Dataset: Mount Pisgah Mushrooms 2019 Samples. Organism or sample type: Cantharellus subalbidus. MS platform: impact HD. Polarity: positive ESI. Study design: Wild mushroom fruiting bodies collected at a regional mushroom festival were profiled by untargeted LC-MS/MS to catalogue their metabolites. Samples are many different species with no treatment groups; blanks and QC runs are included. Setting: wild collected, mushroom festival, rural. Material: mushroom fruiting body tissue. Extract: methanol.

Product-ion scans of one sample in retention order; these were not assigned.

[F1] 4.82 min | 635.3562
(329.163,100);(347.210,22);(330.166,17);(331.178,16);(345.194,9);(313.166,7)

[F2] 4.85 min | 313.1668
(187.094,100);(293.200,77);(213.111,16);(294.203,16);(199.094,15);(171.061,13);(147.059,10);(227.127,10);(157.044,8);(145.044,8)

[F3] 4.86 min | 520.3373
(184.055,100);(104.082,27);(520.337,12);(124.977,6);(185.058,5);(86.070,5)

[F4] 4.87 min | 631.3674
(631.366,100);(291.184,68);(163.092,35);(345.195,31);(173.077,31);(449.231,29);(149.075,25);(273.173,24);(145.080,23);(209.101,21)

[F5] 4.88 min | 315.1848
(187.094,100);(282.077,87);(196.984,37);(313.166,32);(284.076,32);(211.996,19);(283.081,16);(213.112,15);(188.098,13);(171.061,13)

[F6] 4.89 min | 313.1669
(282.077,100);(196.983,47);(284.075,18);(283.081,17);(313.166,16);(211.995,13);(198.981,7);(187.092,7)

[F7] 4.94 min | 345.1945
(345.194,100);(81.042,8);(95.060,7);(135.057,6);(119.061,6);(105.045,5);(107.062,5);(125.074,5);(91.030,5);(93.043,5)

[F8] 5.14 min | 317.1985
(317.198,100);(147.095,10);(105.045,7);(145.078,7);(107.060,6);(145.043,6);(287.146,6);(133.080,5);(161.115,5);(163.093,5)

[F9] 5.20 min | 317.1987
(317.199,100);(129.046,11);(149.077,10);(187.098,10);(95.059,9);(109.040,9);(163.094,8);(93.045,8);(123.094,8);(123.020,7)

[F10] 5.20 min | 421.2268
(421.227,100);(321.134,72);(146.961,50);(221.039,28);(203.027,10);(322.137,7);(141.067,7)

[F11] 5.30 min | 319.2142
(319.214,100);(287.151,12);(163.093,9);(107.061,9);(123.020,9);(79.024,9);(317.203,8);(105.044,8);(299.045,8);(175.059,8)

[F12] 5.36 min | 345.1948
(345.194,100);(233.065,28);(327.076,18);(261.063,14);(330.064,12);(303.075,9);(285.064,8);(215.055,7);(299.081,6);(309.066,5)

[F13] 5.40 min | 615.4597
(319.215,100);(291.184,39);(173.076,35);(163.091,28);(375.244,26);(151.091,25);(149.075,24);(191.088,24);(209.102,24);(145.080,20)

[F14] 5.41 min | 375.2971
(375.297,100);(249.150,82);(250.157,76);(235.134,48);(251.164,45);(209.117,38);(223.132,35);(157.081,34);(195.100,30);(211.132,19)

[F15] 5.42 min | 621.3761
(540.003,100);(621.375,50);(558.014,34);(477.985,32);(475.989,23);(619.360,22);(455.984,19);(393.965,19);(415.966,16);(331.944,12)

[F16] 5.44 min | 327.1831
(293.202,100);(294.200,19);(173.076,11);(121.078,10);(327.188,10);(125.072,9);(123.057,8);(93.044,7);(95.059,7);(325.190,7)

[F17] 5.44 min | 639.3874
(639.389,100);(331.177,64);(363.169,55);(637.371,39);(347.174,25);(455.273,23);(365.185,18);(332.183,18);(207.082,15);(335.210,9)

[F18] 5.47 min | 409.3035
(409.304,100);(363.297,69);(391.291,67);(145.080,66);(131.064,61);(197.116,60);(195.099,59);(239.166,57);(183.099,57);(238.156,50)

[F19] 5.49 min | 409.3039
(197.117,100);(409.304,91);(391.290,84);(183.097,82);(157.081,74);(145.080,73);(133.078,72);(237.148,62);(171.097,61);(105.045,56)

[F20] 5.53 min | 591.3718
(333.164,100);(315.153,43);(334.168,20);(351.175,9);(316.157,9)

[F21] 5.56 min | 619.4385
(619.439,100);(540.003,39);(477.986,15);(345.159,13);(558.013,12);(393.963,9);(455.983,7);(475.988,7);(321.231,7);(413.970,5)

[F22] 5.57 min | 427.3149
(145.079,100);(173.077,95);(147.095,94);(159.099,85);(427.315,85);(409.307,75);(191.088,66);(381.308,56);(391.294,53);(119.061,52)

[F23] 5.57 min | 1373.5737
(1373.574,100);(599.501,13);(600.507,7);(929.602,5);(883.369,4);(740.521,3);(184.054,3);(782.579,3);(685.281,3);(626.257,3)

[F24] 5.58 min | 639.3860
(639.386,100);(637.372,94);(347.174,75);(363.169,74);(331.177,32);(335.211,22);(321.234,15);(636.407,14);(315.181,12);(207.082,12)

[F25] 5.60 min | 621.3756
(621.375,100);(540.003,76);(477.985,30);(558.015,20);(393.965,17);(619.360,15);(475.991,14);(413.971,13);(331.179,13);(455.981,12)

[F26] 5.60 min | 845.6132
(845.614,100);(700.500,83);(718.510,71);(573.397,40);(701.502,39);(591.409,37);(719.511,29);(477.338,19);(184.055,18);(446.292,16)

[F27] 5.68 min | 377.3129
(157.081,100);(377.312,72);(159.097,57);(252.173,21);(171.097,15);(251.165,14);(253.180,13);(158.086,13);(197.115,12);(183.099,12)

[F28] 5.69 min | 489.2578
(457.231,100);(458.235,29);(487.351,10);(489.260,9);(211.078,6);(459.244,5);(487.295,5)

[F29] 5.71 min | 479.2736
(479.272,100);(371.212,51);(325.204,16);(353.200,15);(372.215,12);(229.069,5);(355.214,5);(354.203,3);(326.208,2)

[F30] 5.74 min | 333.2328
(331.214,100);(121.076,12);(149.113,10);(331.178,8);(161.114,7);(135.097,6);(93.043,6);(159.057,6);(107.053,5)

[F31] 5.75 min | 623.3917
(540.003,100);(347.175,92);(621.375,60);(477.985,44);(558.015,33);(623.391,32);(475.990,22);(393.963,20);(455.985,16);(348.178,16)

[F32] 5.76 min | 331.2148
(331.214,100);(207.083,12);(175.057,8);(107.059,7);(81.042,5);(135.097,4);(105.047,4);(171.101,4)

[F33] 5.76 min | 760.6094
(760.611,100);(184.055,57);(498.377,39);(236.134,12);(575.503,11);(499.379,11);(480.365,8);(576.508,4);(185.059,3);(163.989,3)

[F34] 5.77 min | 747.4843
(491.370,100);(184.055,60);(531.402,58);(613.483,41);(492.373,34);(532.403,24);(277.204,22);(614.487,20);(631.493,18);(337.264,12)

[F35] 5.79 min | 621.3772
(347.174,100);(621.376,21);(348.177,20);(540.004,13);(558.018,4)

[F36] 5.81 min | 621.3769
(347.174,100);(348.178,21);(621.376,19);(540.005,9)

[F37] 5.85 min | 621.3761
(347.174,100);(348.178,23);(540.003,12);(621.376,10);(477.985,4)

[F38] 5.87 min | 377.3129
(157.081,100);(377.313,68);(159.097,58);(251.165,14);(252.172,14);(158.084,13);(149.111,13);(171.097,10);(197.115,9);(253.181,9)

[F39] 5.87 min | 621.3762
(347.174,100);(348.177,20);(621.375,6);(540.003,5)

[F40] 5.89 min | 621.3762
(347.174,100);(348.177,19);(540.004,8);(621.375,6)

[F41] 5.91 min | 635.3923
(329.162,100);(635.388,97);(359.175,75);(633.374,62);(632.459,37);(330.166,20);(633.460,19);(360.178,17);(341.158,8);(381.147,7)

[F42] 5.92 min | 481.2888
(481.288,100);(355.216,46);(356.220,11);(373.227,2)

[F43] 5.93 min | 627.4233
(627.423,100);(331.179,38);(319.215,36);(443.308,22);(207.083,21);(625.408,18);(332.183,8);(444.312,7);(320.219,7);(609.411,6)

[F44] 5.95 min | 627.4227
(627.422,100);(625.405,90);(331.177,32);(319.214,25);(624.034,15);(443.309,14);(207.083,14);(335.212,13);(624.394,13);(332.182,9)

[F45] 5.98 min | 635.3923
(635.392,100);(359.175,6);(633.457,5);(633.379,4);(341.162,2);(360.178,1);(632.457,1);(363.172,1);(359.141,1);(603.364,1)

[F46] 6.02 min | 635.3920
(635.391,100);(359.139,24);(632.458,15);(633.458,11);(633.378,11);(305.167,6);(363.165,6);(345.189,5);(135.094,5);(181.104,5)

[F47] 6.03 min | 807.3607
(359.138,100);(247.080,95);(807.361,59);(471.195,58);(135.019,38);(583.249,26);(360.141,19);(472.198,18);(695.305,15);(451.312,13)

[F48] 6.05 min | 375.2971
(375.297,100);(249.149,53);(250.157,49);(251.166,37);(235.134,33);(223.132,26);(209.115,23);(157.081,22);(195.099,13);(69.041,12)

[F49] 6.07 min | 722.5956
(722.595,100);(460.360,38);(498.379,15);(236.135,13);(461.362,11);(467.371,7);(621.483,5);(499.379,5);(442.347,5);(599.501,4)

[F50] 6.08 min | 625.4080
(347.174,100);(348.177,21);(622.028,20);(625.406,6);(623.032,5)

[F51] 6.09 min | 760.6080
(760.611,100);(184.055,75);(498.376,45);(499.379,14);(575.503,11);(545.417,10);(236.134,10);(480.367,8);(491.371,7);(576.507,5)

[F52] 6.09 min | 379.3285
(159.096,100);(145.079,56);(157.081,54);(147.096,43);(105.043,34);(131.064,33);(69.040,33);(143.063,28);(253.179,27);(107.062,23)

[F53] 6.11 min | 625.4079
(347.174,100);(348.177,21);(622.029,13);(625.407,6)

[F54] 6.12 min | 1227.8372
(625.407,100);(347.174,65);(626.411,39);(348.178,13);(627.414,9)

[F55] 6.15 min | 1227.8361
(625.407,100);(347.173,94);(626.410,33);(348.176,21);(627.414,10);(369.159,7);(207.084,5)

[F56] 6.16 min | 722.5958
(722.595,100);(460.359,35);(498.377,12);(236.135,11);(461.363,9);(442.348,5);(621.484,5);(480.364,4);(599.503,4);(499.378,4)

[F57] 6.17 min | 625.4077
(622.029,100);(347.174,28);(623.032,24);(540.004,12);(623.393,9);(625.408,7);(348.177,6);(477.983,5)

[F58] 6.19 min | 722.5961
(722.596,100);(460.359,37);(498.376,14);(236.135,14);(461.363,10);(442.348,7);(499.378,5);(480.366,4);(621.486,4);(599.500,3)

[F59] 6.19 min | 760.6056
(184.055,100);(760.610,78);(498.376,31);(491.369,17);(499.378,10);(545.419,8);(575.503,8);(236.136,8);(492.372,7);(613.482,7)

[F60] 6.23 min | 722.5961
(722.596,100);(460.359,39);(498.376,12);(236.135,11);(461.363,9);(442.347,5);(499.379,4);(480.363,4);(621.485,3);(462.365,2)

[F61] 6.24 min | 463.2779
(463.277,100);(355.216,36);(356.219,9);(131.025,2)

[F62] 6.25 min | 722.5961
(722.596,100);(460.359,34);(498.376,12);(236.135,11);(461.363,10);(480.364,5);(442.348,4);(499.378,3);(621.487,3);(599.504,2)

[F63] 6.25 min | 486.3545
(315.222,100);(149.111,44);(316.225,28);(219.195,25);(191.088,19);(109.041,13);(245.139,11);(163.128,7);(135.094,7);(150.115,7)

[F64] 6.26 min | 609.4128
(609.412,100);(425.297,16);(207.083,15);(607.396,6);(313.166,5);(426.301,5);(591.401,3);(331.178,2);(335.211,2);(315.183,2)

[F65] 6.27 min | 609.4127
(609.412,100);(607.396,54);(207.083,35);(331.179,23);(425.297,22);(423.281,12);(299.187,8);(426.300,6);(313.167,6);(332.182,5)

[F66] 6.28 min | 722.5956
(722.595,100);(460.360,34);(498.375,12);(236.135,12);(461.363,11);(442.348,5);(480.364,4);(499.380,4);(462.367,2);(621.486,2)

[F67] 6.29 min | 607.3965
(607.396,100);(331.178,53);(207.083,46);(299.186,22);(423.281,21);(332.181,10);(424.282,7);(208.086,6);(313.167,4);(300.190,4)

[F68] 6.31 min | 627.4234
(347.174,100);(348.177,21);(627.420,10);(624.034,4)

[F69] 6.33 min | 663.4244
(663.424,100);(331.177,5);(387.207,4);(527.332,3);(660.400,1);(661.398,1);(332.182,1);(661.461,1);(511.344,1);(315.187,1)

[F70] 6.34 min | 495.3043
(495.304,100);(355.216,24);(356.219,6);(463.288,1);(357.221,1);(149.110,1)

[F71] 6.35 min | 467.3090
(467.308,100);(465.292,25);(357.232,8);(358.235,3)

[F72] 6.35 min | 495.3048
(495.305,100);(355.216,25);(356.221,6);(463.282,1)

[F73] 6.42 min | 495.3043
(493.327,100);(495.304,30);(355.216,14);(357.232,9);(358.234,7);(133.080,5);(81.042,5);(125.072,5);(135.095,5);(105.043,5)

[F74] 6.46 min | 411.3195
(411.318,100);(191.090,87);(173.077,53);(269.178,28);(163.130,24);(159.097,23);(147.059,22);(107.059,21);(145.079,20);(109.079,18)

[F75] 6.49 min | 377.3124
(157.081,100);(377.312,67);(159.097,60);(158.084,14);(149.112,10);(171.097,10);(375.297,8);(160.101,8);(253.180,7);(142.056,7)

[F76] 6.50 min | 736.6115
(736.611,100);(474.374,35);(498.375,13);(475.379,12);(236.135,10);(599.501,7);(467.370,6);(480.364,5);(733.581,4);(456.362,4)

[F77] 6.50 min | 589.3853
(589.386,100);(313.165,37);(314.170,7);(315.180,5);(319.215,4);(307.180,3);(491.368,3);(587.375,3);(492.377,2);(289.168,2)

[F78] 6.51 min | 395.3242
(211.132,100);(157.081,86);(375.297,72);(251.165,66);(69.041,59);(199.131,55);(159.097,53);(197.116,52);(171.098,49);(225.148,49)

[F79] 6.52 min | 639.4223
(361.190,100);(347.174,23);(362.193,20);(359.138,11);(341.127,5);(348.176,4)

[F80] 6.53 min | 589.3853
(589.383,100);(313.167,75);(293.200,66);(287.152,65);(315.182,46);(491.373,39);(587.414,25);(289.169,22);(307.182,21);(314.170,21)

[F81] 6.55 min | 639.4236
(361.190,100);(347.174,29);(362.194,20);(639.423,13);(348.178,6)

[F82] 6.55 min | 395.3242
(211.132,100);(251.166,70);(157.081,64);(253.181,64);(69.041,62);(199.131,56);(213.148,47);(197.114,47);(159.097,46);(183.099,45)

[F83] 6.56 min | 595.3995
(592.404,100);(593.410,35);(315.183,25);(293.200,15);(294.204,13);(316.187,11);(317.192,6);(595.405,5);(145.082,4);(121.078,4)

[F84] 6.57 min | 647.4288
(647.429,100);(607.435,5);(608.435,2);(315.182,2);(371.211,2);(355.216,1);(159.098,1);(299.185,1);(183.098,1);(513.355,1)

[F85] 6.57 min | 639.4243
(347.174,100);(348.177,21);(639.423,18);(361.190,16);(359.176,5);(277.204,5);(637.408,4)

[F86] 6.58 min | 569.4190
(291.184,100);(292.187,20);(149.075,19);(273.173,16);(163.093,13);(123.057,11);(567.401,10);(173.077,10);(145.080,10);(203.126,9)

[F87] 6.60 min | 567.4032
(291.184,100);(149.075,30);(273.172,20);(292.188,17);(163.093,15);(123.058,12);(203.126,11);(145.080,11);(173.078,10);(185.115,9)

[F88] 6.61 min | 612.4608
(207.082,100);(319.214,94);(331.177,90);(427.312,90);(317.200,89);(291.185,66);(333.195,65);(609.413,42);(335.210,36);(428.318,25)

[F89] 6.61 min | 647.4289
(645.417,100);(647.430,81);(645.466,49);(510.484,36);(644.454,26);(349.223,12);(313.170,10);(321.170,9);(135.095,9);(611.374,9)

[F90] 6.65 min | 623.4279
(623.428,100);(540.004,46);(620.412,18);(221.100,16);(477.984,15);(425.297,15);(620.913,14);(558.017,12);(475.989,11);(621.415,11)

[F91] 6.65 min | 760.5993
(184.055,100);(760.607,40);(573.488,22);(498.375,20);(575.501,12);(574.490,7);(185.059,7);(236.134,7);(499.381,7);(758.590,6)

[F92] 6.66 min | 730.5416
(184.055,100);(293.200,13);(470.344,9);(629.479,8);(730.538,7);(185.059,6);(589.517,6);(573.489,6);(630.482,6);(728.500,6)

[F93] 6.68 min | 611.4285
(611.428,100);(331.178,39);(207.082,35);(427.311,13);(609.410,7);(332.182,6);(303.218,4);(428.315,4);(208.086,4);(333.187,2)

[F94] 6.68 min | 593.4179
(593.416,100);(591.407,15);(317.198,11);(590.397,4);(315.181,4);(318.202,4);(147.094,4);(313.168,3);(291.185,3);(310.296,3)

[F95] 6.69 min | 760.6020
(184.055,100);(760.611,33);(573.487,17);(498.377,15);(575.500,11);(574.489,7);(185.058,6);(500.391,5);(758.579,5);(236.135,5)

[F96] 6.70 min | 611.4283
(611.427,100);(331.178,48);(207.083,45);(427.312,14);(332.181,10);(208.087,5);(303.219,4);(428.317,3);(313.167,3);(593.416,3)

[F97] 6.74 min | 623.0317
(623.032,100);(540.004,72);(273.172,36);(477.984,28);(558.016,23);(393.963,15);(475.992,14);(455.983,13);(621.414,11);(413.966,10)

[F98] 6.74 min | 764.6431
(764.642,100);(184.055,60);(762.625,45);(761.612,39);(498.377,22);(500.388,21);(502.405,17);(236.135,16);(499.380,16);(576.511,10)

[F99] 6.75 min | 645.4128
(645.413,100);(313.168,10);(369.193,3);(371.211,2);(314.170,2);(315.180,1);(642.410,1);(643.461,1);(333.231,1);(355.215,1)

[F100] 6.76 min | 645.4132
(645.413,100);(313.167,13);(369.195,4);(371.209,3);(314.170,2);(333.233,1);(642.409,1);(360.137,1);(315.183,1);(643.414,1)
